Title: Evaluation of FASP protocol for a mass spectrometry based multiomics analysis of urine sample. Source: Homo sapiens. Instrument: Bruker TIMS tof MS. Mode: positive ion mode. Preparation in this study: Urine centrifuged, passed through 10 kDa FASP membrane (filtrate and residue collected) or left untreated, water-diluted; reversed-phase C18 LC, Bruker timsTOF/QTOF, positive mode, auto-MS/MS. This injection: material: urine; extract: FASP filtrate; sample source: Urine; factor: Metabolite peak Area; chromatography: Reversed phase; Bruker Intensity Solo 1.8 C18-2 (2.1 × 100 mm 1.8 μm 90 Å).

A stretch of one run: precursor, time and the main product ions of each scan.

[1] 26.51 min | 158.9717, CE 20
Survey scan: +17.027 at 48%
picco 126.0022: 0.122
picco 120.9930: 0.122
picco 100.9939: 0.122
picco 59.0507: 0.162
picco 56.9633: 1.000
picco 56.9405: 0.784
picco 55.9331: 0.622

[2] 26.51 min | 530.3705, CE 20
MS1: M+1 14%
picco 492.9773: 0.597
picco 487.0903: 0.239
picco 403.2194: 0.463
picco 339.1762: 0.463
picco 258.0804: 0.149
picco 256.8523: 0.836
picco 157.9631: 0.731
picco 121.0627: 0.582
picco 70.0627: 0.134
picco 45.0341: 1.000

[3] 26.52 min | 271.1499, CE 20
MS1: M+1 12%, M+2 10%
picco 254.2461: 0.483
picco 248.2032: 0.155
picco 224.0544: 0.155
picco 212.9941: 1.000
picco 184.9605: 0.500
picco 146.8147: 0.155
picco 121.0625: 0.448
picco 117.9796: 0.155
picco 109.9254: 0.689

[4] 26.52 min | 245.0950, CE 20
picco 165.2821: 1.000
picco 131.8013: 1.000
picco 120.4197: 1.000
picco 118.1282: 1.000
picco 111.8340: 1.000
picco 107.3798: 1.000
picco 102.3664: 1.000
picco 87.7255: 1.000
picco 80.9685: 1.000
picco 79.3306: 1.000

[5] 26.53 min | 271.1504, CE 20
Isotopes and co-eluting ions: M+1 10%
picco 254.2514: 0.726
picco 246.9026: 0.765
picco 197.0138: 0.902
picco 184.9090: 1.000
picco 174.9841: 0.921
picco 168.9209: 0.314
picco 145.1776: 0.177
picco 56.9661: 0.294
picco 51.0604: 0.177
picco 45.0340: 0.863

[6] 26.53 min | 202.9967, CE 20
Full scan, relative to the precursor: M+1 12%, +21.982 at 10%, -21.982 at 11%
picco 173.0414: 0.180
picco 148.9899: 0.520
picco 127.8579: 0.180
picco 73.0836: 0.180
picco 55.9334: 0.520
picco 54.9459: 1.000
picco 50.9168: 0.180
picco 48.0143: 0.180

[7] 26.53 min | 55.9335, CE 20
picco 55.9335: 1.000
picco 48.2891: 0.090
picco 45.5229: 0.090
picco 43.5179: 0.090

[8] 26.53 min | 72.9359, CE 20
picco 55.9324: 1.000
picco 41.8362: 0.231

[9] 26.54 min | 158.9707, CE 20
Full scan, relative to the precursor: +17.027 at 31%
picco 116.0516: 0.074
picco 77.0376: 0.074
picco 56.9414: 1.000

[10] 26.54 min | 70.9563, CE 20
picco 61.3432: 0.177
picco 55.9337: 1.000
picco 47.2095: 0.177

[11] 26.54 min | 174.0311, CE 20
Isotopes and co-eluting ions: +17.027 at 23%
picco 139.9644: 0.290
picco 125.0337: 0.290
picco 72.9009: 0.290
picco 57.9615: 0.290
picco 55.9336: 1.000

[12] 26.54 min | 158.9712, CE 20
picco 97.2014: 0.214
picco 78.5431: 0.214
picco 70.9401: 0.833
picco 67.9295: 0.214
picco 63.1648: 0.214
picco 61.3333: 0.214
picco 56.9421: 1.000
picco 51.4407: 0.214
picco 48.7862: 0.214
picco 43.0815: 0.214

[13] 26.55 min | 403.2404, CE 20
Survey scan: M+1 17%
picco 403.2419: 1.000
picco 300.6763: 0.072
picco 265.2601: 0.072
picco 254.7783: 0.072
picco 254.2643: 0.072
picco 203.8748: 0.304
picco 170.9119: 0.368
picco 154.0470: 0.072
picco 62.0619: 0.328
picco 60.0160: 0.072

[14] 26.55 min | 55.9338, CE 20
picco 55.9335: 1.000
picco 49.2285: 0.088
picco 40.0482: 0.088

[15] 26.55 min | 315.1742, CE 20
picco 294.3030: 0.136
picco 219.9839: 0.561
picco 194.9939: 1.000
picco 185.0505: 0.136
picco 118.0513: 0.136
picco 74.9006: 0.136
picco 40.9612: 0.545

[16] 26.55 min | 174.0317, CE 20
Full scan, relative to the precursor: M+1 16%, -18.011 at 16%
picco 167.0284: 0.231
picco 156.9319: 0.231
picco 143.9191: 0.231
picco 86.9148: 0.231
picco 86.0933: 0.769
picco 72.9626: 1.000
picco 52.0354: 0.231
picco 42.0458: 0.231

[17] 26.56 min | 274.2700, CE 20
picco 274.2717: 1.000
picco 263.2162: 0.265
picco 215.2589: 0.265
picco 194.9897: 0.765
picco 193.9926: 0.265
picco 193.1311: 0.265
picco 115.8688: 0.265

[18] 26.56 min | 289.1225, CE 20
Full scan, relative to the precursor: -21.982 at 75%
picco 289.1247: 0.917
picco 218.9019: 0.889
picco 132.9768: 0.250
picco 129.9691: 0.972
picco 115.9534: 1.000
picco 106.0306: 0.250
picco 99.9352: 0.250
picco 73.0268: 0.889
picco 67.0952: 0.250
picco 55.9360: 0.639

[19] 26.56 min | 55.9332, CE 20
picco 55.9328: 1.000
picco 51.8089: 0.098
picco 47.8923: 0.098
picco 45.4572: 0.109

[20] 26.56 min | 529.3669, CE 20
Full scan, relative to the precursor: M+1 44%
picco 471.8987: 0.721
picco 411.8395: 0.639
picco 315.1720: 1.000
picco 291.2719: 0.459
picco 191.1378: 0.787
picco 135.0803: 0.606
picco 133.0839: 0.508
picco 87.9406: 0.148
picco 62.9803: 0.492
picco 57.9543: 0.148

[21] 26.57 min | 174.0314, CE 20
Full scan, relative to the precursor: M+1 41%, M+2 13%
picco 143.1471: 0.900
picco 143.0117: 0.900
picco 126.1045: 0.900
picco 120.1095: 1.000
picco 116.1430: 0.900
picco 66.8971: 0.900
picco 65.8931: 0.900
picco 61.0112: 0.900
picco 54.0130: 0.900

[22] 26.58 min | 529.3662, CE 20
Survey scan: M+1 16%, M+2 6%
picco 440.8911: 0.976
picco 298.2225: 1.000
picco 227.2773: 0.219
picco 221.1653: 0.219
picco 196.2408: 0.219
picco 169.0884: 0.219
picco 168.8044: 0.219
picco 165.9901: 0.219
picco 122.1367: 0.219
picco 85.0957: 0.219

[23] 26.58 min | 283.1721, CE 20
picco 133.0833: 0.454
picco 130.9783: 0.353
picco 120.9433: 0.420
picco 89.0566: 0.437
picco 69.0691: 0.832
picco 57.0697: 0.832
picco 55.0588: 0.471
picco 45.0328: 1.000
picco 43.0537: 0.748
picco 41.0397: 0.487

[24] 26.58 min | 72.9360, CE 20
picco 59.7594: 0.153
picco 55.9334: 1.000
picco 53.9460: 0.153
picco 46.7936: 0.153
picco 44.1830: 0.169

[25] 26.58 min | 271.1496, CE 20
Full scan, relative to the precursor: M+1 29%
picco 254.2453: 1.000
picco 253.1931: 0.564
picco 202.0371: 0.177
picco 201.0518: 0.645
picco 176.9757: 0.726
picco 163.9350: 0.145
picco 101.0602: 0.145
picco 67.0541: 0.145
picco 61.0380: 0.629
picco 56.9440: 0.484

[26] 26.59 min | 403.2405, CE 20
picco 403.2400: 1.000
picco 343.0279: 0.062
picco 324.0164: 0.062
picco 296.2611: 0.062
picco 208.9778: 0.062
picco 187.8727: 0.062
picco 168.8044: 0.062
picco 139.1252: 0.062
picco 72.9546: 0.062
picco 69.0233: 0.062

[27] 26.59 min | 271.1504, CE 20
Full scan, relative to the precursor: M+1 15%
picco 254.2463: 1.000
picco 238.0917: 0.200
picco 218.2184: 0.200
picco 214.2501: 0.200
picco 214.1535: 0.200
picco 121.1004: 0.889
picco 105.8883: 0.200
picco 41.0387: 0.800

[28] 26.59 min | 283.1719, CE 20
picco 241.0860: 0.225
picco 186.6275: 0.078
picco 179.8453: 0.240
picco 86.9501: 0.341
picco 73.0283: 0.620
picco 57.9988: 0.155
picco 57.0685: 0.892
picco 55.0553: 0.636
picco 45.0333: 1.000
picco 43.0167: 0.318

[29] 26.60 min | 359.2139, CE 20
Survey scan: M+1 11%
picco 359.2138: 0.398
picco 323.9995: 0.120
picco 310.9916: 0.108
picco 307.8867: 0.108
picco 194.1065: 0.108
picco 185.8103: 0.108
picco 161.1817: 0.108
picco 77.9466: 0.108
picco 67.0643: 0.108
picco 43.0618: 1.000

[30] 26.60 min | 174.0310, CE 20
picco 159.9548: 0.231
picco 142.9554: 0.231
picco 123.9923: 1.000
picco 113.9246: 0.231
picco 60.0282: 0.231

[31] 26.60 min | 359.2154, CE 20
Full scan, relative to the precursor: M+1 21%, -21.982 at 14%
picco 317.0723: 0.739
picco 297.2412: 0.870
picco 262.9134: 0.493
picco 256.2299: 0.884
picco 250.0435: 0.348
picco 172.8633: 0.681
picco 121.9702: 1.000
picco 82.9463: 0.130
picco 71.0846: 0.826
picco 55.9340: 0.290

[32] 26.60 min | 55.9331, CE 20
picco 55.9342: 1.000
picco 46.5638: 0.150
picco 44.8299: 0.150
picco 41.4528: 0.150

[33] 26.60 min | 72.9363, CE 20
picco 70.2549: 0.409
picco 69.7998: 0.409
picco 68.6699: 0.409
picco 55.9332: 1.000
picco 55.1113: 0.409
picco 54.3068: 0.409
picco 49.6950: 0.409
picco 45.3958: 0.409
picco 45.2032: 0.409

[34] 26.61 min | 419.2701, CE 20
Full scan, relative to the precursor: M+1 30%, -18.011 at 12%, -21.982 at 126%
picco 419.2680: 1.000
picco 340.8127: 0.193
picco 322.8744: 0.229
picco 308.8414: 0.277
picco 266.0338: 0.054
picco 254.2166: 0.054
picco 245.0192: 0.054
picco 165.0841: 0.054
picco 136.1235: 0.054
picco 85.0493: 0.054

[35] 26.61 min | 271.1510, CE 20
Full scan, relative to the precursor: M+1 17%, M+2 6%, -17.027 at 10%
picco 265.2780: 0.167
picco 243.7661: 0.167
picco 116.8895: 0.167
picco 46.0651: 1.000

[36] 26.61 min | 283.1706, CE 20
picco 203.0497: 0.634
picco 122.9478: 0.578
picco 107.0475: 0.563
picco 95.0809: 0.718
picco 81.0672: 0.845
picco 58.0710: 0.225
picco 57.0700: 0.563
picco 45.0331: 0.634
picco 43.0165: 1.000
picco 41.0420: 0.774

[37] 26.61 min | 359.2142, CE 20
picco 292.9591: 1.000
picco 230.9767: 1.000
picco 218.8969: 1.000
picco 218.0582: 1.000
picco 163.8586: 1.000
picco 154.1445: 1.000
picco 134.0192: 1.000
picco 131.9312: 1.000
picco 100.9828: 1.000
picco 42.9495: 1.000

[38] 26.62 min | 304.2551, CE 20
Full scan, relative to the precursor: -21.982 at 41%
picco 286.2186: 0.644
picco 263.9301: 1.000
picco 254.8837: 0.153
picco 226.9004: 0.813
picco 200.9931: 0.424
picco 170.1631: 0.153
picco 149.0129: 0.153
picco 103.1247: 0.153

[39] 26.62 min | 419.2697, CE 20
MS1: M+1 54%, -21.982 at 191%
picco 360.7938: 0.273
picco 349.8911: 0.273
picco 323.3434: 0.273
picco 302.7675: 0.273
picco 299.0378: 0.273
picco 286.0436: 0.273
picco 252.9802: 0.273
picco 112.0467: 1.000
picco 77.9230: 0.273

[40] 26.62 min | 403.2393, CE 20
picco 403.2395: 1.000
picco 356.7925: 0.213
picco 325.1889: 0.298
picco 313.2699: 0.234
picco 309.0439: 0.809
picco 232.2780: 0.192
picco 199.9705: 0.192
picco 122.9475: 0.192
picco 82.0270: 0.192
picco 64.0813: 0.192

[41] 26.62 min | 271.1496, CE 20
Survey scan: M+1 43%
picco 233.1940: 0.155
picco 167.9947: 0.983
picco 157.0638: 0.948
picco 154.9065: 0.155
picco 152.9423: 0.655
picco 107.9849: 0.155
picco 102.1010: 0.155
picco 60.9363: 0.672
picco 43.9587: 0.155
picco 41.0410: 1.000

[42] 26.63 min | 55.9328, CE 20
picco 55.9344: 1.000
picco 46.8044: 0.225
picco 41.2991: 0.225

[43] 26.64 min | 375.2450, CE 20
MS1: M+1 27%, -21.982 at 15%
picco 375.2442: 1.000
picco 241.8802: 0.017
picco 220.9200: 0.017
picco 213.9446: 0.083
picco 212.9917: 0.072
picco 186.9304: 0.093
picco 164.1041: 0.017
picco 156.1590: 0.017
picco 127.0329: 0.074
picco 59.0724: 0.017

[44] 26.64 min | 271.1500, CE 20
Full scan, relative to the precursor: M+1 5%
picco 254.2447: 0.574
picco 150.9323: 0.787
picco 95.0811: 0.361
picco 87.0643: 0.148
picco 68.0565: 0.918
picco 61.0392: 0.836
picco 57.0687: 1.000
picco 55.9321: 0.721
picco 54.9410: 0.148
picco 44.9900: 0.148

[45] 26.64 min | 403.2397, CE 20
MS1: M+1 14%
picco 403.2367: 0.229
picco 271.8538: 0.188
picco 242.1098: 1.000
picco 205.1669: 0.188
picco 133.8882: 0.188
picco 126.0339: 0.188
picco 118.9890: 0.188
picco 98.9947: 0.188
picco 95.9811: 0.188
picco 69.9548: 0.188

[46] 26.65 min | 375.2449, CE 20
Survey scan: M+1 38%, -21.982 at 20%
picco 375.2459: 1.000
picco 331.8850: 0.051
picco 315.8582: 0.022
picco 308.1570: 0.022
picco 269.0209: 0.022
picco 236.0419: 0.130
picco 201.9066: 0.022
picco 149.0590: 0.022
picco 56.9026: 0.022

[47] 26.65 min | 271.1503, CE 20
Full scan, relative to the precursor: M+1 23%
picco 254.2532: 1.000
picco 254.2414: 0.889
picco 213.0368: 0.629
picco 157.9078: 0.648
picco 150.9333: 0.759
picco 142.9423: 0.907
picco 98.0835: 0.167
picco 92.9564: 0.167
picco 74.0326: 0.167
picco 41.0378: 0.352

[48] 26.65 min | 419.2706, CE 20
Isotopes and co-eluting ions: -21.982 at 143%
picco 419.2698: 1.000
picco 317.8556: 0.435
picco 299.0866: 0.293
picco 274.8392: 0.304
picco 220.8360: 0.641
picco 202.0384: 0.098
picco 188.8348: 0.098
picco 147.9901: 0.098
picco 121.1141: 0.098
picco 119.8994: 0.098

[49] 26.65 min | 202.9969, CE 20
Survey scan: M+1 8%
picco 145.6837: 0.244
picco 105.6070: 0.219
picco 105.5424: 0.219
picco 72.6971: 0.219
picco 71.7994: 0.219
picco 71.0230: 0.415
picco 70.9585: 1.000
picco 65.2059: 0.219
picco 55.4010: 0.219
picco 55.0903: 0.219

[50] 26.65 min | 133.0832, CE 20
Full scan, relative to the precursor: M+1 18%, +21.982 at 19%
picco 103.7417: 0.132
picco 68.6699: 0.132
picco 62.3319: 0.132
picco 60.9976: 0.382
picco 59.9795: 0.132
picco 56.7356: 0.132
picco 55.9309: 1.000

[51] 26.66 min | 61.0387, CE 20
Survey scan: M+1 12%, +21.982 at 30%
picco 54.7083: 0.900
picco 46.0995: 1.000
picco 43.9618: 0.900

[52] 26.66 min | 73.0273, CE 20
picco 64.0511: 0.250
picco 64.0008: 0.250
picco 56.7735: 0.250
picco 55.9331: 1.000
picco 52.5810: 0.250
picco 50.0302: 0.250
picco 47.7293: 0.250
picco 43.9920: 0.250

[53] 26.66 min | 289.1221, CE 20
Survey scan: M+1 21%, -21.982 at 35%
picco 289.1189: 0.348
picco 262.1565: 0.136
picco 258.1082: 0.136
picco 252.0159: 0.500
picco 238.8344: 0.136
picco 122.9478: 1.000
picco 115.9535: 0.651

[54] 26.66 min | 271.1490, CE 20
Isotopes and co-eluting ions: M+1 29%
picco 255.2853: 0.164
picco 254.2448: 1.000
picco 227.9693: 0.545
picco 210.8607: 0.655
picco 155.7998: 0.164
picco 125.8646: 0.164
picco 100.9402: 0.164
picco 50.9078: 0.182
picco 46.0646: 0.545

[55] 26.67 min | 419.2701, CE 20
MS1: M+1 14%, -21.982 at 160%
picco 419.2734: 1.000
picco 359.2132: 0.342
picco 358.2632: 0.329
picco 321.8855: 0.152
picco 273.0991: 0.114
picco 192.7992: 0.114
picco 176.9586: 0.114
picco 165.9860: 0.114
picco 107.9817: 0.114
picco 81.9245: 0.114

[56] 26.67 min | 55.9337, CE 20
picco 55.9339: 1.000

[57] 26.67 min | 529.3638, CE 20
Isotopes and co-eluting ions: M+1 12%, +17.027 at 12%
picco 529.3588: 0.500
picco 449.8100: 1.000
picco 425.7755: 0.571
picco 407.7891: 0.452
picco 403.2252: 0.476
picco 177.1069: 0.976
picco 152.1140: 0.214
picco 141.9349: 0.214
picco 107.8902: 0.214
picco 95.9164: 0.214

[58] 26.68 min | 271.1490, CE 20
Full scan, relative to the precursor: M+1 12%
picco 254.2439: 1.000
picco 232.0625: 0.257
picco 219.8816: 0.257
picco 183.0759: 0.286
picco 117.8704: 0.257
picco 78.8833: 0.257
picco 60.0184: 0.257

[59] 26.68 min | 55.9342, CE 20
picco 55.9334: 1.000
picco 55.1439: 0.265

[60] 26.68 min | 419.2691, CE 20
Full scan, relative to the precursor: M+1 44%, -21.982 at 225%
picco 419.2686: 0.931
picco 377.8213: 0.569
picco 321.8893: 1.000
picco 310.7864: 0.621
picco 267.1198: 0.569
picco 221.0439: 0.638
picco 128.8872: 0.155
picco 95.9534: 0.155
picco 48.0513: 0.155
picco 40.9121: 0.155
